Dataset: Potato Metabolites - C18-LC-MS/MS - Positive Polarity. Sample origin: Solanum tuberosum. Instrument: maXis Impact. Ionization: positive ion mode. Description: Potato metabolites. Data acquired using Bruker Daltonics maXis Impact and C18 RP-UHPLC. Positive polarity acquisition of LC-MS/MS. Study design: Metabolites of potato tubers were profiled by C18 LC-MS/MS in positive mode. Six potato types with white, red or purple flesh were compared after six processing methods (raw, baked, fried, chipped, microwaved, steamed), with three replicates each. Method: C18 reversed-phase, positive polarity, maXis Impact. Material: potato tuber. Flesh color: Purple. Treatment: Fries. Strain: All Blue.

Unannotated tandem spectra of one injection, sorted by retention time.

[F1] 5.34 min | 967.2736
(147.042, 67)
(167.033, 39)
(177.053, 38)
(185.045, 19)
(275.093, 26)
(293.101, 74)
(317.065, 100)
(318.067, 32)
(323.113, 25)
(479.119, 20)

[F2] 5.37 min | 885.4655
(120.078, 40)
(147.042, 83)
(222.191, 34)
(274.111, 30)
(317.063, 51)
(371.152, 35)
(375.157, 36)
(725.218, 30)
(882.486, 61)
(883.475, 100)

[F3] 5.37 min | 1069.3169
(147.044, 69)
(148.045, 15)
(293.102, 72)
(294.105, 14)
(317.060, 26)
(435.110, 14)
(453.119, 100)
(454.119, 35)
(479.126, 26)
(597.146, 18)

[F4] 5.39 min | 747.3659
(145.049, 42)
(147.044, 23)
(163.059, 34)
(165.164, 25)
(183.173, 55)
(189.164, 63)
(207.174, 100)
(225.183, 67)
(243.195, 91)
(325.111, 26)

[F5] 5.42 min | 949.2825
(147.043, 89)
(148.048, 12)
(293.101, 100)
(294.106, 16)
(315.051, 13)
(331.081, 67)
(357.057, 18)
(459.090, 29)
(477.104, 12)
(785.226, 12)

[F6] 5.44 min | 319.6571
(105.034, 6)
(112.112, 4)
(123.044, 100)
(124.047, 10)
(165.056, 19)
(221.127, 5)
(222.111, 47)
(223.117, 4)
(236.128, 5)
(293.184, 6)

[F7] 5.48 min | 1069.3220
(129.051, 28)
(147.043, 60)
(213.091, 24)
(293.100, 71)
(317.065, 36)
(381.311, 28)
(399.326, 44)
(417.334, 27)
(453.115, 100)
(454.115, 31)

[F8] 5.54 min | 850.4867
(86.093, 1)
(159.092, 1)
(177.047, 1)
(313.172, 1)
(563.211, 1)
(756.423, 1)
(848.467, 1)
(850.486, 100)

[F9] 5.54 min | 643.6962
(120.079, 40)
(129.101, 93)
(147.074, 66)
(157.133, 45)
(183.110, 33)
(185.125, 100)
(201.122, 42)
(229.116, 36)
(298.209, 65)
(326.166, 43)

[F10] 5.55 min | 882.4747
(129.061, 5)
(159.090, 5)
(411.284, 7)
(429.297, 11)
(865.472, 5)
(866.448, 6)
(878.440, 6)
(879.444, 10)
(880.445, 9)
(882.476, 100)

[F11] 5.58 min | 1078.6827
(129.054, 23)
(147.063, 25)
(221.102, 53)
(249.097, 76)
(293.118, 23)
(320.133, 24)
(429.299, 100)
(430.301, 25)
(435.163, 58)
(883.464, 54)

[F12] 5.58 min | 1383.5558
(159.091, 12)
(221.101, 37)
(249.098, 52)
(320.134, 30)
(435.158, 100)
(436.164, 14)
(1358.556, 14)
(1377.855, 20)
(1378.586, 17)
(1383.566, 90)

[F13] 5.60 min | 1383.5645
(147.046, 15)
(221.104, 28)
(249.100, 33)
(293.107, 18)
(320.130, 42)
(435.159, 100)
(436.169, 32)
(1030.202, 14)
(1378.240, 16)
(1383.571, 86)

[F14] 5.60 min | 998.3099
(147.043, 73)
(148.049, 10)
(213.089, 8)
(275.091, 10)
(279.231, 10)
(289.071, 8)
(293.101, 100)
(294.104, 26)
(315.052, 10)
(333.057, 14)

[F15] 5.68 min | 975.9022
(120.079, 35)
(130.063, 38)
(141.068, 85)
(159.082, 94)
(175.104, 56)
(183.150, 53)
(187.072, 100)
(317.063, 27)
(331.087, 29)
(975.907, 44)

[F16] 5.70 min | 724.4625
(622.023, 1)
(722.447, 1)
(724.462, 100)

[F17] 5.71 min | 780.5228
(120.079, 19)
(130.061, 26)
(141.063, 26)
(147.049, 23)
(159.089, 100)
(163.035, 20)
(183.149, 24)
(187.072, 31)
(230.114, 23)
(699.389, 20)

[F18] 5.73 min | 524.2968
(85.028, 6)
(97.030, 2)
(109.026, 2)
(127.039, 3)
(129.055, 7)
(145.049, 4)
(147.065, 3)
(398.342, 100)
(399.343, 30)
(400.347, 5)

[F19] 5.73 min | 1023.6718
(110.070, 18)
(120.080, 21)
(159.090, 34)
(183.148, 23)
(221.103, 72)
(249.099, 100)
(250.100, 19)
(320.134, 34)
(435.162, 50)
(1023.661, 29)

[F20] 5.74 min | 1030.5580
(86.103, 1)
(147.043, 2)
(397.307, 1)
(924.609, 1)
(944.021, 1)
(1019.183, 1)
(1020.863, 1)
(1027.505, 1)
(1028.535, 5)
(1030.557, 100)

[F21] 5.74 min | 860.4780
(110.075, 10)
(136.108, 10)
(147.047, 13)
(159.090, 11)
(293.191, 11)
(317.212, 10)
(365.096, 13)
(509.147, 11)
(858.409, 13)
(860.479, 100)

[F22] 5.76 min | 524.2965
(85.031, 6)
(111.045, 6)
(127.040, 7)
(129.055, 8)
(145.049, 6)
(147.064, 4)
(383.334, 5)
(398.343, 100)
(399.344, 34)
(400.353, 6)

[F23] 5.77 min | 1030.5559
(97.031, 7)
(137.061, 4)
(213.160, 4)
(226.155, 4)
(275.113, 4)
(383.328, 4)
(693.480, 4)
(1027.510, 4)
(1028.528, 7)
(1030.557, 100)

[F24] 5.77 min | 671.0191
(129.098, 23)
(147.045, 20)
(147.067, 24)
(207.115, 22)
(226.190, 21)
(237.130, 27)
(263.138, 100)
(264.146, 27)
(359.129, 21)
(474.232, 19)

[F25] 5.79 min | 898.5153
(145.044, 13)
(147.044, 17)
(157.108, 17)
(213.168, 16)
(253.197, 22)
(287.052, 29)
(317.068, 15)
(318.079, 11)
(852.517, 12)
(898.514, 100)

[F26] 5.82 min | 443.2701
(85.029, 4)
(98.096, 1)
(129.054, 4)
(145.049, 1)
(147.064, 2)
(398.342, 100)
(399.345, 36)
(400.347, 6)

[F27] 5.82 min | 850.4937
(850.495, 100)

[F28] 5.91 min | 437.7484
(85.029, 8)
(86.031, 2)
(98.098, 4)
(111.044, 6)
(129.053, 10)
(147.065, 3)
(398.341, 100)
(399.344, 31)
(400.350, 6)
(437.751, 6)

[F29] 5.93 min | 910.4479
(85.029, 12)
(127.037, 17)
(145.050, 62)
(163.060, 99)
(209.189, 12)
(227.200, 100)
(228.202, 17)
(289.091, 13)
(325.113, 56)
(326.116, 10)

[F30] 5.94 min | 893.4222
(85.028, 10)
(127.038, 22)
(145.049, 75)
(146.052, 10)
(163.060, 81)
(191.177, 10)
(209.191, 24)
(227.200, 100)
(228.205, 17)
(325.114, 50)

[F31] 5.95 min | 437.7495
(85.028, 20)
(98.097, 12)
(111.043, 12)
(129.054, 10)
(175.065, 7)
(398.341, 100)
(399.344, 42)
(400.354, 20)
(401.354, 10)
(437.749, 10)

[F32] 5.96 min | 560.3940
(98.100, 1)
(99.100, 1)
(399.340, 1)
(558.377, 2)
(560.394, 100)

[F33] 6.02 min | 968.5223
(145.055, 6)
(163.060, 7)
(293.105, 4)
(301.216, 5)
(325.114, 10)
(383.328, 5)
(852.515, 5)
(966.488, 5)
(966.536, 7)
(968.520, 100)

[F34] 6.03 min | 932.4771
(145.048, 15)
(145.075, 14)
(203.082, 14)
(317.065, 100)
(318.069, 34)
(479.122, 34)
(771.215, 29)
(772.215, 15)
(893.496, 15)
(932.476, 65)

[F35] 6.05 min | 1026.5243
(128.049, 11)
(129.104, 12)
(161.068, 11)
(317.066, 14)
(436.212, 12)
(869.489, 17)
(980.695, 11)
(1014.963, 12)
(1024.514, 12)
(1026.526, 100)

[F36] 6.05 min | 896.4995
(163.058, 5)
(169.139, 5)
(303.116, 5)
(381.306, 5)
(500.097, 6)
(578.822, 5)
(753.436, 5)
(892.495, 14)
(894.506, 5)
(896.500, 100)

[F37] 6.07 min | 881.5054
(110.065, 2)
(136.075, 2)
(228.147, 2)
(230.104, 2)
(321.189, 2)
(397.204, 2)
(776.117, 2)
(877.879, 2)
(878.476, 3)
(881.510, 100)

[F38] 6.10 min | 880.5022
(116.067, 2)
(136.074, 3)
(163.039, 4)
(251.187, 3)
(429.293, 3)
(526.753, 2)
(594.331, 2)
(853.454, 5)
(878.483, 3)
(880.503, 100)

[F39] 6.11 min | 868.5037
(116.076, 3)
(120.080, 3)
(202.078, 3)
(286.166, 3)
(287.049, 3)
(864.512, 40)
(865.516, 52)
(865.697, 3)
(866.493, 53)
(868.504, 100)

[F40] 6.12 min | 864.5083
(86.095, 3)
(87.104, 3)
(136.076, 4)
(147.043, 4)
(197.126, 3)
(217.136, 4)
(245.131, 3)
(278.996, 3)
(859.180, 3)
(864.510, 100)

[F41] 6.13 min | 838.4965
(102.059, 11)
(136.077, 13)
(147.042, 11)
(233.153, 12)
(234.148, 11)
(315.192, 17)
(347.295, 19)
(454.150, 10)
(831.567, 10)
(838.494, 100)

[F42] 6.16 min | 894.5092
(86.094, 16)
(116.069, 49)
(120.081, 23)
(136.075, 20)
(187.142, 25)
(217.126, 13)
(245.128, 12)
(390.258, 14)
(879.567, 9)
(894.512, 100)

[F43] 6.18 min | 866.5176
(86.093, 1)
(116.069, 2)
(130.064, 1)
(217.131, 1)
(863.626, 1)
(864.239, 1)
(864.499, 4)
(864.742, 1)
(864.785, 1)
(866.517, 100)

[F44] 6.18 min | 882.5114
(116.067, 10)
(136.079, 5)
(187.143, 10)
(188.145, 7)
(217.129, 7)
(245.127, 5)
(857.163, 5)
(870.417, 5)
(880.494, 9)
(882.510, 100)

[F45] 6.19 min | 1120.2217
(116.069, 100)
(143.113, 26)
(157.098, 26)
(159.074, 28)
(245.129, 31)
(1098.945, 29)
(1099.462, 34)
(1106.472, 29)
(1106.710, 48)
(1120.215, 28)

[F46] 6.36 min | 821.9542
(86.097, 47)
(118.085, 52)
(120.080, 97)
(129.100, 57)
(229.120, 100)
(258.107, 48)
(276.134, 76)
(326.170, 62)
(357.175, 63)
(375.187, 58)

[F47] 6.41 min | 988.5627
(116.066, 4)
(136.076, 6)
(150.146, 3)
(163.056, 3)
(229.156, 3)
(240.130, 3)
(303.247, 4)
(453.350, 3)
(951.445, 3)
(988.563, 100)

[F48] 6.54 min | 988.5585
(84.083, 6)
(120.079, 15)
(121.086, 6)
(127.046, 6)
(163.062, 7)
(194.161, 6)
(197.115, 8)
(441.155, 7)
(965.028, 6)
(988.562, 100)

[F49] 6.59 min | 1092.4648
(116.073, 100)
(136.073, 23)
(143.116, 28)
(157.104, 23)
(229.155, 24)
(1087.700, 29)
(1087.989, 36)
(1088.216, 27)
(1088.522, 25)
(1092.463, 41)

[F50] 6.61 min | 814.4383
(120.080, 91)
(213.159, 53)
(228.133, 65)
(229.120, 100)
(240.099, 41)
(246.146, 87)
(276.134, 38)
(357.176, 41)
(456.242, 41)
(570.287, 42)

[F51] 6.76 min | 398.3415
(98.095, 10)
(129.059, 12)
(133.097, 12)
(137.065, 12)
(203.980, 9)
(222.106, 9)
(275.992, 9)
(298.860, 9)
(337.979, 9)
(398.341, 100)

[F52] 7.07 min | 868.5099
(84.083, 17)
(86.097, 15)
(110.061, 18)
(120.077, 18)
(151.090, 14)
(412.269, 15)
(492.999, 14)
(644.013, 30)
(732.651, 15)
(868.500, 100)

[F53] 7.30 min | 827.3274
(100.035, 5)
(120.078, 8)
(169.128, 5)
(177.101, 11)
(203.051, 5)
(205.094, 6)
(237.127, 7)
(425.158, 100)
(426.160, 36)
(427.160, 7)

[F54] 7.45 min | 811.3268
(120.076, 4)
(187.062, 3)
(237.130, 4)
(409.061, 3)
(409.162, 56)
(410.163, 18)
(411.185, 4)
(425.139, 100)
(426.139, 26)
(427.140, 8)

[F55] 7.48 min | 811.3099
(105.071, 2)
(157.085, 2)
(374.722, 2)
(409.158, 10)
(410.167, 2)
(425.136, 100)
(426.140, 28)
(427.135, 10)
(428.141, 2)
(779.328, 2)

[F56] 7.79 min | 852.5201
(86.096, 17)
(116.070, 26)
(120.080, 13)
(129.140, 14)
(187.142, 16)
(203.056, 15)
(575.507, 14)
(602.631, 16)
(602.993, 13)
(852.509, 100)

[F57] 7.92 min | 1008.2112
(278.863, 5)
(290.111, 6)
(319.200, 5)
(387.193, 5)
(388.217, 6)
(409.177, 12)
(409.705, 5)
(622.029, 100)
(623.038, 13)
(810.462, 6)

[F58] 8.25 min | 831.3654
(116.070, 33)
(120.078, 100)
(177.102, 91)
(193.100, 16)
(205.099, 15)
(229.157, 20)
(237.121, 49)
(346.155, 18)
(611.740, 16)
(822.171, 19)

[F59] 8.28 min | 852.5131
(86.095, 27)
(116.070, 25)
(129.102, 14)
(187.143, 15)
(218.103, 17)
(352.171, 14)
(598.670, 14)
(666.930, 14)
(819.118, 14)
(852.509, 100)

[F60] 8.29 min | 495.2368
(124.086, 7)
(184.073, 7)
(194.966, 6)
(240.044, 7)
(265.873, 6)
(269.138, 7)
(375.186, 6)
(394.013, 7)
(409.161, 18)
(495.239, 100)

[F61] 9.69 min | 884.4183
(144.069, 16)
(162.075, 41)
(163.072, 26)
(261.034, 16)
(324.132, 41)
(486.185, 30)
(552.499, 100)
(553.506, 31)
(619.228, 20)
(760.198, 19)

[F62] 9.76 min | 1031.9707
(145.053, 15)
(162.075, 25)
(163.058, 24)
(324.133, 37)
(486.182, 44)
(552.501, 100)
(553.497, 37)
(553.510, 18)
(554.499, 17)
(922.244, 34)

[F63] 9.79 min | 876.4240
(162.079, 43)
(261.037, 21)
(288.107, 11)
(298.270, 19)
(324.129, 29)
(325.129, 13)
(486.183, 16)
(536.504, 100)
(537.506, 26)
(538.505, 16)

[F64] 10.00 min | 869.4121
(133.047, 19)
(162.076, 48)
(298.273, 14)
(324.131, 47)
(486.178, 26)
(552.500, 100)
(553.499, 27)
(554.494, 14)
(598.140, 13)
(760.211, 15)

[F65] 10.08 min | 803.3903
(144.063, 17)
(162.075, 91)
(261.035, 19)
(280.263, 21)
(324.130, 32)
(486.178, 38)
(552.495, 100)
(553.505, 31)
(598.132, 25)
(618.212, 21)

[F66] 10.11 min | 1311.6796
(162.076, 20)
(261.037, 22)
(552.496, 100)
(553.501, 36)
(554.499, 7)
(598.134, 27)
(760.191, 9)
(1149.629, 18)
(1150.619, 12)
(1311.691, 13)

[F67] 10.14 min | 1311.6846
(162.076, 14)
(261.038, 14)
(298.288, 9)
(324.126, 7)
(552.497, 100)
(553.498, 27)
(554.508, 12)
(598.143, 26)
(1149.622, 18)
(1311.673, 11)

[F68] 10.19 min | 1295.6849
(162.077, 9)
(261.038, 29)
(437.067, 8)
(536.502, 100)
(537.513, 26)
(598.134, 12)
(760.191, 12)
(1133.629, 10)
(1134.630, 15)
(1295.673, 11)

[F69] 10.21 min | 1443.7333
(162.075, 51)
(204.091, 16)
(294.119, 21)
(324.130, 72)
(456.169, 100)
(457.174, 35)
(552.503, 44)
(553.504, 22)
(892.220, 35)
(1443.723, 47)

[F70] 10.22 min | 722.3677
(144.064, 16)
(162.075, 100)
(280.265, 26)
(281.266, 17)
(298.271, 22)
(306.117, 18)
(324.127, 62)
(456.170, 22)
(552.497, 78)
(553.502, 52)

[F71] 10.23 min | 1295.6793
(261.037, 32)
(437.077, 17)
(536.504, 100)
(537.505, 24)
(598.132, 34)
(760.193, 24)
(1133.602, 20)
(1133.652, 19)
(1134.664, 9)
(1295.698, 28)

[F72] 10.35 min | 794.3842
(144.063, 34)
(162.076, 78)
(204.086, 23)
(262.252, 100)
(263.257, 38)
(324.130, 46)
(516.476, 56)
(517.477, 39)
(534.484, 27)
(535.488, 27)

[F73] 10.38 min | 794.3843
(162.073, 47)
(204.086, 23)
(262.258, 100)
(263.261, 18)
(306.110, 24)
(324.130, 34)
(486.182, 17)
(516.469, 32)
(517.484, 25)
(534.491, 30)

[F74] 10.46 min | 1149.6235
(162.077, 32)
(261.034, 34)
(262.031, 10)
(298.273, 10)
(552.498, 100)
(553.507, 62)
(554.501, 11)
(598.140, 29)
(599.192, 10)
(1149.622, 26)

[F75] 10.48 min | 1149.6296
(162.075, 16)
(261.038, 18)
(262.249, 4)
(280.261, 4)
(534.483, 4)
(552.498, 100)
(553.501, 44)
(554.505, 10)
(598.138, 15)
(1149.627, 18)

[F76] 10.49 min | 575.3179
(127.037, 22)
(144.065, 22)
(162.076, 97)
(261.037, 71)
(263.234, 16)
(280.262, 36)
(298.275, 24)
(534.480, 16)
(552.497, 100)
(553.505, 34)

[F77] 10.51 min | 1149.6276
(162.077, 13)
(261.037, 20)
(280.262, 5)
(298.275, 5)
(552.498, 100)
(553.503, 44)
(554.503, 9)
(598.136, 20)
(599.141, 4)
(1149.626, 19)

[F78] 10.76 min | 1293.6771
(262.258, 28)
(270.099, 38)
(288.110, 48)
(306.116, 100)
(324.128, 77)
(534.485, 78)
(742.167, 39)
(760.199, 33)
(1275.656, 29)
(1293.688, 48)

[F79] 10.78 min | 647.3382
(174.075, 11)
(261.039, 10)
(262.254, 100)
(263.255, 26)
(270.097, 14)
(288.108, 33)
(306.119, 57)
(350.305, 9)
(516.476, 42)
(517.472, 10)

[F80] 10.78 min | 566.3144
(114.054, 7)
(162.076, 10)
(163.058, 8)
(245.230, 8)
(261.039, 11)
(262.253, 100)
(263.254, 29)
(486.477, 7)
(498.469, 7)
(516.487, 22)

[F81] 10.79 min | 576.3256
(98.983, 19)
(162.077, 100)
(163.079, 19)
(261.037, 72)
(272.261, 18)
(282.278, 49)
(300.288, 39)
(301.294, 22)
(554.517, 99)
(555.526, 21)

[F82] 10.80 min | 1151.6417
(162.075, 19)
(261.036, 27)
(282.276, 5)
(300.290, 7)
(437.071, 5)
(554.514, 100)
(555.519, 37)
(556.516, 12)
(598.139, 17)
(1151.640, 20)

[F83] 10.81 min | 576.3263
(109.027, 21)
(162.075, 93)
(261.038, 100)
(264.270, 39)
(282.281, 50)
(300.287, 49)
(536.508, 19)
(554.511, 54)
(555.516, 31)
(556.507, 18)

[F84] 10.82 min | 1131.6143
(162.075, 26)
(261.039, 32)
(262.252, 30)
(516.476, 51)
(517.483, 17)
(534.486, 100)
(535.488, 39)
(536.502, 10)
(598.138, 27)
(1131.617, 39)

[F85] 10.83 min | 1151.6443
(162.075, 14)
(261.036, 17)
(300.294, 10)
(459.051, 6)
(554.513, 100)
(555.515, 36)
(556.522, 13)
(598.137, 14)
(620.118, 14)
(1151.639, 19)

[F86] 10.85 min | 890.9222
(138.053, 55)
(168.067, 42)
(186.077, 25)
(204.087, 53)
(261.035, 18)
(366.140, 29)
(552.496, 100)
(553.499, 46)
(554.505, 19)
(640.142, 18)

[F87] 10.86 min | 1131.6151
(162.075, 27)
(261.036, 36)
(262.252, 35)
(516.476, 51)
(517.479, 19)
(534.488, 100)
(535.490, 39)
(598.137, 27)
(952.539, 10)
(1131.618, 25)

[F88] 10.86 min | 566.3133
(109.025, 6)
(133.101, 4)
(144.065, 10)
(162.076, 25)
(245.227, 7)
(261.036, 16)
(262.252, 100)
(263.255, 20)
(516.477, 27)
(517.478, 13)

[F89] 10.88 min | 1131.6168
(162.076, 27)
(261.037, 26)
(262.253, 38)
(516.477, 50)
(517.479, 24)
(534.487, 100)
(535.490, 41)
(598.137, 28)
(952.534, 10)
(1131.617, 21)

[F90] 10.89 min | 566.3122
(119.088, 7)
(144.065, 11)
(162.074, 30)
(245.225, 6)
(261.035, 19)
(262.252, 100)
(263.254, 29)
(516.478, 25)
(517.481, 8)
(534.483, 8)

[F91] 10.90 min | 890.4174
(126.053, 26)
(138.053, 38)
(168.063, 32)
(186.077, 21)
(187.082, 14)
(204.085, 52)
(298.281, 14)
(366.137, 19)
(552.497, 100)
(553.496, 34)

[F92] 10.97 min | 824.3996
(91.045, 17)
(126.054, 12)
(138.053, 57)
(168.066, 24)
(186.078, 24)
(204.088, 59)
(261.036, 12)
(552.501, 100)
(553.503, 32)
(554.512, 12)

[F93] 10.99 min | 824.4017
(126.056, 9)
(138.054, 43)
(168.067, 40)
(186.075, 15)
(204.087, 54)
(298.270, 9)
(366.139, 14)
(552.500, 100)
(553.500, 47)
(554.502, 9)

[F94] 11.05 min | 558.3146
(96.045, 12)
(144.068, 13)
(162.075, 30)
(261.038, 23)
(262.252, 100)
(263.254, 29)
(264.265, 15)
(280.267, 13)
(500.485, 19)
(501.476, 27)

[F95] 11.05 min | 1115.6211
(162.074, 30)
(261.032, 36)
(262.251, 24)
(500.486, 32)
(501.476, 12)
(518.492, 100)
(519.495, 43)
(598.133, 32)
(659.300, 13)
(1115.635, 11)

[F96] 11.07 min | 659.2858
(393.094, 3)
(526.178, 2)
(527.182, 2)
(581.247, 2)
(582.244, 3)
(583.255, 6)
(584.243, 2)
(637.311, 3)
(639.309, 3)
(659.287, 100)

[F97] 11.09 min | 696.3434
(337.024, 9)
(393.084, 12)
(525.182, 20)
(526.179, 6)
(581.241, 50)
(582.247, 23)
(637.302, 41)
(638.309, 18)
(639.314, 5)
(659.285, 100)

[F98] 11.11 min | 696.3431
(307.142, 8)
(337.019, 10)
(393.091, 18)
(525.175, 21)
(581.241, 41)
(582.246, 18)
(582.318, 10)
(637.309, 27)
(638.304, 9)
(659.282, 100)

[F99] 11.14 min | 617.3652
(121.066, 31)
(162.077, 30)
(261.039, 30)
(262.262, 29)
(291.237, 28)
(413.971, 28)
(415.978, 28)
(478.009, 36)
(540.004, 100)
(558.010, 38)

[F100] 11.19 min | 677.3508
(126.056, 40)
(138.055, 100)
(144.065, 28)
(168.066, 29)
(186.075, 31)
(204.084, 29)
(298.271, 24)
(552.497, 84)
(553.499, 34)
(554.512, 19)
